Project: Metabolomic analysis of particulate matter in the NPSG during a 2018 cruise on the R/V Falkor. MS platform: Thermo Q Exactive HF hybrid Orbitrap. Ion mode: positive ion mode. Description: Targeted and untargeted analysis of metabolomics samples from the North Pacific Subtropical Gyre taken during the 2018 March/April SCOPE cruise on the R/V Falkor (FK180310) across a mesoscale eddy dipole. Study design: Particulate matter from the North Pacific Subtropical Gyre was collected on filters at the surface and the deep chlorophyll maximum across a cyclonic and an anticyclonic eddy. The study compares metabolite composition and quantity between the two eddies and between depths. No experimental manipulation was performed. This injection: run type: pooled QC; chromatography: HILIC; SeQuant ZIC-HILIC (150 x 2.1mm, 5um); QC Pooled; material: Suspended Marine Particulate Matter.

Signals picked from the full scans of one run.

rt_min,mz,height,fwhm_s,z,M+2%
6.50,168.946,2.6e6,4,-,-
6.50,120.973,2.5e6,4,1,14
6.50,186.944,2.3e6,4,1,15
6.50,181.012,1.7e6,4,-,-
6.50,226.937,1.1e6,4,-,-
6.50,292.908,6.7e5,4,-,-
6.50,94.546,4.6e5,13,-,-
6.50,99.045,4.3e5,463,-,-
6.50,163.033,4.0e5,4,-,-
6.50,296.918,3.7e5,6,-,-
6.50,358.880,3.4e5,4,-,-
6.54,185.092,5.2e5,19,1,-
6.54,109.065,5.0e5,451,-,-
6.56,175.108,5.2e5,25,-,-
6.62,170.118,6.1e5,25,1,-
6.62,209.084,4.8e5,17,1,-
6.64,168.066,5.3e5,186,-,-
6.65,174.039,5.5e6,20,1,-
6.65,155.054,4.6e6,16,-,-
6.65,177.036,1.8e6,20,1,-
6.65,153.060,7.8e5,16,-,-
6.65,163.116,5.4e5,17,-,-
6.65,139.050,4.0e5,34,-,-
6.70,152.057,1.3e7,16,-,-
6.70,162.113,6.9e6,18,-,-
6.74,166.065,5.5e5,55,-,-
6.76,190.013,3.4e5,24,-,-
6.80,146.118,4.6e5,18,-,-
6.82,62.061,3.9e6,390,1,-
6.82,148.097,2.9e6,18,1,-
6.82,236.149,1.4e6,18,1,-
6.82,104.071,7.9e5,132,-,-
6.82,95.086,6.1e5,164,-,-
6.90,121.032,1.2e7,15,1,5
6.90,165.058,2.4e6,17,-,-
6.90,147.048,1.4e6,16,1,5
6.90,180.102,1.3e6,16,1,-
6.90,173.092,6.9e5,15,-,-
6.91,160.097,3.8e6,18,1,-
6.91,166.086,3.4e5,20,-,-
7.08,126.137,5.7e5,17,-,-
7.11,122.081,1.4e6,16,-,-
7.13,312.041,8.0e5,320,-,-
7.14,160.133,6.5e5,18,-,-
7.23,122.007,2.4e6,41,1,15
7.23,76.076,1.3e6,5,-,-
7.23,139.018,7.3e5,107,-,-
7.23,94.546,3.7e5,40,-,-
7.28,155.082,9.1e6,15,1,-
7.45,116.071,3.3e6,17,1,-
7.45,70.066,3.8e5,18,-,-
7.46,122.109,7.2e5,16,-,-
7.51,123.115,3.0e6,17,1,-
7.53,126.895,9.4e5,37,-,-
7.53,124.898,9.1e5,39,-,-
7.53,184.956,3.9e5,29,1,107
7.54,143.082,1.4e6,17,1,-
7.60,227.980,1.1e6,32,1,13
7.60,225.983,9.2e5,30,-,-
7.62,152.071,1.2e6,318,-,-
7.65,100.025,4.7e5,105,-,-
7.71,144.102,2.4e6,16,1,-
7.71,124.044,5.2e5,108,-,-
7.72,106.087,3.9e5,16,-,-
7.75,164.067,5.8e6,116,1,15
7.79,123.041,1.2e7,116,1,14
7.79,141.051,1.9e6,133,1,16
7.79,165.067,6.0e5,115,1,-
7.79,181.031,4.5e5,76,-,-
7.86,97.992,5.6e5,107,-,-
7.88,82.014,7.3e5,115,-,-
7.89,61.040,9.7e5,151,-,-
7.92,132.102,2.2e7,16,1,-
7.92,250.988,9.4e6,295,1,-
7.92,166.086,5.3e5,18,1,-
7.92,282.279,3.5e5,376,1,-
7.95,268.015,6.8e5,158,-,-
7.97,160.097,8.8e5,29,1,-
8.01,265.004,6.5e5,402,-,-
8.04,166.046,5.0e5,78,1,-
8.21,193.090,9.9e5,9,-,-
8.21,136.047,4.8e5,15,-,-
8.21,131.070,3.4e5,11,-,-
8.22,135.048,6.4e7,17,1,5
8.22,162.113,3.3e6,22,1,-
8.24,179.074,1.8e6,19,1,5
8.30,146.118,2.5e6,19,1,-
8.32,129.066,3.6e6,15,1,-
8.36,94.546,3.3e5,15,-,-
8.38,80.949,1.2e6,43,-,-
8.38,198.965,4.8e5,65,-,-
8.38,82.946,4.4e5,39,-,-
8.38,200.962,4.2e5,66,-,-
8.62,236.149,1.7e6,14,1,-
8.62,720.020,3.7e5,60,-,-
8.68,101.108,3.4e5,9,-,-
8.73,259.129,3.6e5,11,1,-
8.73,94.546,3.6e5,25,-,-
8.76,718.022,4.4e5,61,-,-
8.77,212.095,2.3e6,157,1,-
